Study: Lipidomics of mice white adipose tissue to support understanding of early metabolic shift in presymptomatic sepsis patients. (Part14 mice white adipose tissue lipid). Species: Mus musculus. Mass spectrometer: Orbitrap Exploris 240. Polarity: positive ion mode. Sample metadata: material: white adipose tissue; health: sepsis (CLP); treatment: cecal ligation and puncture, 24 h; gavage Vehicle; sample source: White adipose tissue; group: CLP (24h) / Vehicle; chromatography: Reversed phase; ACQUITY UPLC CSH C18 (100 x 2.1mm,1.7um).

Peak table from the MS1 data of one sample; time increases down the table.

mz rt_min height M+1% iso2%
671.463 7.70 9.5e5 37 -
477.430 7.70 8.0e5 - -
890.614 7.70 7.5e5 62 -
517.423 7.70 7.3e5 35 -
540.463 7.70 7.1e5 41 -
512.468 7.71 8.8e5 37 -
873.585 7.72 1.4e6 53 -
483.441 7.72 9.9e5 32 -
411.383 7.73 1.6e6 35 -
564.462 7.73 1.3e6 40 -
668.583 7.74 9.5e5 61 -
612.520 7.75 5.8e6 43 9
730.573 7.75 3.8e6 49 -
617.476 7.75 3.6e6 35 9
482.457 7.75 1.6e6 - -
717.595 7.75 1.6e6 58 16
610.504 7.75 1.2e6 40 -
633.450 7.75 9.5e5 48 -
538.519 7.76 1.5e6 40 -
640.551 7.76 1.1e6 51 -
655.569 7.76 9.4e5 30 -
487.412 7.76 7.2e5 32 -
465.430 7.77 3.2e6 35 -
510.488 7.77 1.3e6 26 -
524.504 7.79 1.5e6 - -
447.420 7.79 1.0e6 32 -
598.505 7.80 1.3e6 52 26
713.525 7.80 9.0e5 - -
816.591 7.80 7.5e5 - -
461.435 7.81 5.4e6 39 7
496.473 7.81 1.6e6 35 -
607.412 7.81 9.1e5 44 -
820.585 7.82 6.3e6 58 15
680.582 7.82 3.2e6 57 23
586.483 7.82 2.5e6 43 17
822.540 7.82 2.2e6 42 23
762.600 7.82 1.9e6 47 14
385.274 7.82 1.2e6 30 -
788.544 7.83 3.4e6 50 -
673.479 7.83 1.5e6 41 -
657.506 7.84 3.0e6 60 22
694.599 7.84 1.6e6 53 -
852.231 7.84 1.4e6 70 57
836.607 7.84 8.8e5 - -
706.562 7.84 8.3e5 47 -
708.614 7.85 7.0e6 46 13
736.528 7.85 2.1e6 50 -
784.659 7.85 1.2e6 44 -
785.684 7.85 8.0e5 - -
762.502 7.86 1.4e6 43 17
766.575 7.87 3.9e6 49 -
639.459 7.87 3.1e6 48 12
608.489 7.87 2.3e6 43 -
676.551 7.88 1.5e6 39 -
468.441 7.88 7.8e5 37 -
662.536 7.89 2.7e6 38 21
655.434 7.89 2.3e6 36 17
536.504 7.93 1.5e6 35 -
718.530 7.93 1.0e6 27 -
507.477 7.93 1.0e6 - -
547.469 7.93 9.6e5 42 -
518.493 7.93 9.0e5 38 -
706.597 7.93 8.6e5 - -
625.523 7.94 1.0e6 - -
674.536 7.95 2.1e6 43 -
501.428 7.95 1.4e6 - -
778.576 7.95 8.4e5 - -
601.444 7.96 2.6e6 48 12
650.535 7.96 2.4e6 54 -
617.418 7.96 2.2e6 41 -
512.504 7.96 8.7e5 - -
479.446 7.97 5.3e6 31 6
860.615 7.97 8.0e5 63 -
624.520 7.99 2.4e6 - -
947.198 7.99 1.3e6 - -
945.198 7.99 1.2e6 - -
626.477 7.99 1.2e6 40 -
817.211 7.99 9.1e5 63 -
889.231 8.00 2.4e6 87 69
926.172 8.00 1.8e6 - -
815.215 8.00 1.2e6 - -
371.101 8.00 9.8e5 - -
770.062 8.00 9.4e5 - -
399.264 8.00 7.5e5 - -
831.657 8.00 7.1e5 - -
852.250 8.01 3.0e6 70 -
925.392 8.01 2.2e6 88 43
638.537 8.01 1.8e6 59 -
925.367 8.01 1.4e6 - -
359.028 8.01 1.3e6 - -
1457.078 8.01 1.1e6 - -
653.125 8.01 7.3e5 - -
952.302 8.02 6.8e6 - -
743.176 8.02 2.1e6 - -
816.216 8.02 1.1e6 - -
948.198 8.02 8.6e5 - -
360.363 8.02 8.3e5 - -
691.511 8.02 8.2e5 - -
225.043 8.02 7.2e5 - -
285.010 8.02 7.2e5 - -
738.541 8.04 4.5e6 - -
1474.120 8.04 3.9e6 90 40
966.316 8.04 2.7e6 72 82
797.530 8.04 2.2e6 - -
355.070 8.04 1.5e6 - -
745.175 8.04 1.4e6 41 -
398.762 8.04 1.4e6 - -
299.062 8.04 1.3e6 - -
957.300 8.04 1.1e6 - -
268.978 8.04 1.1e6 - -
1148.841 8.04 8.0e5 - -
965.295 8.04 7.6e5 - -
203.086 8.05 2.4e6 - -
925.173 8.05 1.7e6 - -
777.541 8.05 1.3e6 65 -
946.200 8.05 1.2e6 - -
1456.073 8.05 1.0e6 - -
1182.830 8.05 8.4e5 - -
850.251 8.06 4.5e6 86 -
842.522 8.06 1.6e6 44 -
744.176 8.06 1.3e6 - -
778.541 8.06 1.3e6 - -
714.541 8.06 9.9e5 - -
695.569 8.06 7.9e5 - -
796.526 8.07 4.2e6 - -
739.543 8.07 2.1e6 - -
311.258 8.07 1.0e6 - -
848.542 8.07 8.4e5 - -
526.447 8.07 8.1e5 - -
719.570 8.08 3.5e6 - -
906.605 8.08 2.7e6 64 24
798.528 8.08 1.0e6 - -
489.430 8.08 9.3e5 - -
754.521 8.08 9.1e5 62 -
754.578 8.09 1.8e6 - -
1450.119 8.09 8.3e5 102 -
889.577 8.09 7.6e5 - -
775.596 8.10 2.6e6 43 -
763.565 8.11 7.2e5 - -
680.581 8.12 8.3e5 - -
594.510 8.12 7.4e5 - -
694.565 8.13 3.9e6 - -
608.489 8.13 2.4e6 48 -
238.099 8.13 7.6e5 - -
686.512 8.14 5.9e6 43 -
908.294 8.14 4.9e6 64 54
817.194 8.14 2.4e6 80 59
636.519 8.14 1.8e6 46 -
894.275 8.14 9.9e5 79 -
880.263 8.15 2.5e6 73 72
708.615 8.15 1.1e6 71 -
857.185 8.15 1.0e6 76 -
571.433 8.15 8.3e5 - -
873.161 8.15 7.3e5 - -
818.606 8.16 2.9e6 55 -
648.497 8.16 1.3e6 29 -
1493.135 8.16 1.2e6 - -
830.568 8.16 1.1e6 39 -
572.436 8.16 7.7e5 - -
788.600 8.16 7.2e5 - -
794.604 8.18 3.5e6 59 -
554.514 8.18 1.0e6 - -
793.554 8.18 9.8e5 - -
587.408 8.18 7.4e5 - -
1462.106 8.18 7.2e5 98 -
1463.099 8.19 8.3e5 - -
787.595 8.20 4.7e6 - -
1492.134 8.20 1.6e6 - -
392.762 8.20 7.3e5 50 -
788.551 8.21 2.4e6 43 -
792.550 8.21 1.6e6 - -
822.540 8.23 1.4e6 46 -
730.573 8.23 1.1e6 32 -
481.461 8.23 1.0e6 - -
463.413 8.23 9.5e5 42 -
806.567 8.24 4.8e6 50 -
441.431 8.24 2.8e6 31 -
821.618 8.24 8.3e5 - -
423.420 8.25 6.0e6 31 5
776.232 8.25 2.3e6 - -
1494.087 8.25 1.6e6 104 -
435.420 8.25 1.4e6 44 -
495.441 8.25 1.2e6 - -
1496.042 8.26 1.9e6 96 34
512.467 8.26 9.3e5 - -
1472.050 8.26 8.7e5 92 55
778.232 8.27 1.2e6 55 -
786.481 8.27 9.9e5 49 29
741.194 8.27 7.7e5 - -
438.402 8.27 7.7e5 - -
777.234 8.28 1.5e6 - -
770.510 8.30 3.1e6 49 -
524.504 8.30 2.8e6 41 -
341.269 8.30 2.6e6 24 -
243.195 8.30 2.0e6 18 -
546.485 8.30 9.6e5 42 -
792.590 8.31 6.9e6 53 -
622.504 8.31 4.8e6 39 -
506.493 8.31 2.5e6 40 9
437.399 8.31 2.2e6 - -
610.504 8.31 1.7e6 - -
910.217 8.31 1.1e6 89 76
860.615 8.31 7.1e5 60 -
918.608 8.32 1.0e6 57 -
1179.898 8.33 1.8e6 85 38
456.441 8.33 1.3e6 33 -
804.591 8.33 9.8e5 55 -
740.557 8.33 9.0e5 51 -
700.234 8.34 2.1e6 67 44
512.504 8.34 1.5e6 44 -
461.397 8.35 3.2e6 28 -
484.472 8.35 1.4e6 41 -
498.488 8.35 1.1e6 47 -
477.371 8.35 9.7e5 41 -
509.456 8.36 8.9e5 28 -
613.500 8.37 8.5e5 - -
483.441 8.38 1.7e6 33 -
526.483 8.38 1.0e6 - -
721.587 8.38 9.1e5 20 -
383.352 8.39 1.7e6 29 -
720.582 8.43 4.5e6 - -
552.463 8.43 1.2e6 41 -
778.538 8.44 2.2e6 44 -
638.270 8.44 1.0e6 56 39
814.559 8.45 4.3e6 50 14
776.546 8.45 1.5e6 37 -
674.511 8.46 2.3e6 43 10
670.541 8.46 1.0e6 38 -
538.483 8.46 7.8e5 36 -
521.457 8.48 8.1e5 - -
774.543 8.49 6.3e6 47 -
463.415 8.49 1.6e6 33 -
562.483 8.49 8.9e5 34 -
361.274 8.49 7.7e5 - -
602.478 8.50 2.2e6 39 10
577.500 8.50 2.1e6 - -
528.462 8.50 1.9e6 35 -
311.258 8.50 1.0e6 - -
453.430 8.50 8.8e5 33 -
568.494 8.51 1.2e6 - -
576.496 8.54 5.8e6 - -
511.436 8.54 9.6e5 - -
534.488 8.55 2.1e6 42 -
822.601 8.55 1.4e6 51 19
627.603 8.55 9.7e5 43 -
612.498 8.56 4.2e6 43 -
385.274 8.56 8.2e5 - -
571.434 8.56 7.3e5 - -
633.427 8.57 1.0e6 44 -
726.536 8.61 1.1e6 30 -
704.559 8.61 8.2e5 41 -
614.512 8.63 1.2e6 41 -
533.418 8.66 2.1e6 30 -
954.154 8.66 1.8e6 90 77
627.460 8.66 1.4e6 44 -
736.528 8.66 1.2e6 53 -
643.434 8.66 9.2e5 - -
549.392 8.66 8.0e5 37 -
750.543 8.67 6.2e6 51 -
299.222 8.67 1.6e6 21 -
700.235 8.70 1.6e6 65 45
479.446 8.70 1.2e6 30 -
465.430 8.73 3.9e6 35 -
482.457 8.73 2.5e6 35 6
680.619 8.74 2.2e6 44 11
702.600 8.74 1.4e6 46 -
510.488 8.74 1.4e6 - -
487.412 8.74 1.0e6 32 -
539.523 8.74 9.0e5 - -
524.504 8.74 7.9e5 41 -
711.565 8.74 7.7e5 43 -
756.636 8.75 1.6e6 45 14
777.564 8.75 8.7e5 50 21
761.590 8.76 4.1e6 54 15
780.591 8.77 1.8e6 53 20
739.608 8.77 7.6e5 57 -
764.603 8.79 2.6e6 53 15
696.494 8.79 2.4e6 40 -
769.557 8.79 1.2e6 59 -
796.616 8.79 1.1e6 - -
785.535 8.79 8.1e5 53 -
1348.017 8.80 1.6e6 68 35
766.538 8.81 2.5e6 51 -
664.552 8.81 1.2e6 43 -
795.609 8.82 4.3e6 - -
534.488 8.82 2.4e6 38 -
906.606 8.82 1.3e6 61 -
607.577 8.84 1.3e6 42 -
932.622 8.84 7.2e5 58 20
592.494 8.85 2.1e6 39 -
742.538 8.87 5.4e6 44 -
704.523 8.87 2.7e6 43 -
730.574 8.88 3.5e6 29 -
558.473 8.89 3.3e6 35 8
652.494 8.89 3.0e6 45 10
1398.032 8.89 1.9e6 83 51
1108.168 8.90 7.5e5 - -
744.547 8.92 7.8e5 - -
746.509 8.93 3.9e6 48 -
1104.170 8.93 2.0e6 91 87
797.618 8.93 1.3e6 - -
762.477 8.93 1.3e6 47 15
712.528 8.93 1.0e6 67 28
578.478 8.93 8.7e5 49 -
393.373 8.93 8.0e5 28 -
886.632 8.93 7.4e5 - -
706.573 8.95 2.3e6 49 -
554.478 8.95 1.5e6 43 -
562.520 8.95 1.3e6 48 -
439.415 8.95 8.7e5 29 -
676.552 8.97 1.4e6 50 -
580.530 8.97 1.4e6 42 -
832.583 8.97 1.3e6 58 -
669.449 8.98 1.2e6 48 12
653.473 8.99 1.4e6 52 14
602.511 8.99 8.5e5 - -
463.415 9.00 1.5e6 30 -
928.249 9.00 9.2e5 63 -
600.498 9.01 1.4e6 51 -
704.557 9.02 5.7e6 40 -
798.599 9.02 1.8e6 56 20
926.252 9.02 1.5e6 - -
1044.204 9.02 1.0e6 - -
487.412 9.02 9.6e5 - -
385.274 9.02 7.0e5 27 -
465.430 9.03 5.3e6 31 -
891.212 9.03 8.9e5 86 90
510.488 9.04 1.6e6 37 -
1458.090 9.04 8.8e5 93 66
1046.204 9.04 7.8e5 - -
856.583 9.05 1.7e6 57 25
792.552 9.07 1.7e6 37 -
640.494 9.07 1.3e6 - -
522.488 9.07 9.1e5 - -
538.519 9.08 6.4e6 38 8
496.472 9.08 5.0e6 30 6
501.428 9.08 3.6e6 36 -
202.078 9.08 3.4e6 12 -
754.538 9.08 3.0e6 55 -
763.547 9.08 2.0e6 37 11
467.446 9.08 1.8e6 - -
517.401 9.08 1.6e6 33 11
588.499 9.08 1.3e6 45 17
1468.133 9.08 1.3e6 - -
1045.203 9.09 9.1e5 - -
1484.105 9.09 7.5e5 93 50
627.459 9.10 1.8e6 46 12
762.543 9.11 3.8e6 - -
772.526 9.11 2.7e6 56 17
643.434 9.11 1.4e6 - -
1469.135 9.11 1.1e6 41 -
753.557 9.11 8.6e5 - -
735.641 9.11 7.2e5 - -
449.435 9.12 3.9e6 33 6
592.494 9.12 2.2e6 36 -
860.616 9.12 1.5e6 60 -
650.533 9.12 1.4e6 - -
678.566 9.12 1.2e6 - -
730.539 9.12 9.0e5 - -
768.552 9.13 1.7e6 - -
782.607 9.13 1.2e6 43 -
818.524 9.13 7.3e5 54 -
489.428 9.14 1.8e6 - -
771.609 9.15 1.1e6 - -
792.590 9.16 3.0e6 50 -
597.450 9.16 7.1e5 51 -
837.617 9.17 3.7e6 30 9
473.399 9.17 9.4e5 40 -
632.437 9.17 8.8e5 - -
490.426 9.19 1.9e6 30 6
546.488 9.19 9.7e5 42 -
615.459 9.20 3.4e6 - -
666.567 9.20 2.5e6 44 -
631.434 9.21 2.4e6 - -
638.536 9.22 3.1e6 40 -
770.605 9.22 2.4e6 - -
652.551 9.22 1.6e6 41 -
840.575 9.23 2.4e6 53 -
616.463 9.23 1.4e6 23 -
224.128 9.23 9.5e5 - -
649.423 9.23 8.6e5 44 18
628.494 9.25 3.1e6 42 -
633.449 9.25 9.0e5 47 -
654.509 9.28 1.9e6 46 -
720.577 9.30 9.8e5 44 -
768.589 9.31 3.5e6 - -
588.499 9.31 3.2e6 42 -
664.552 9.31 2.0e6 49 -
784.576 9.32 6.4e6 - -
580.494 9.32 2.8e6 38 -
1194.819 9.32 1.5e6 91 75
850.557 9.32 1.1e6 - -
799.546 9.33 5.1e6 41 -
706.573 9.33 5.0e6 44 -
1224.828 9.33 2.0e6 - -
1185.858 9.34 1.6e6 119 -
776.557 9.34 1.2e6 - -
919.558 9.34 1.1e6 - -
1162.354 9.36 2.3e6 - -
779.560 9.37 7.0e6 - -
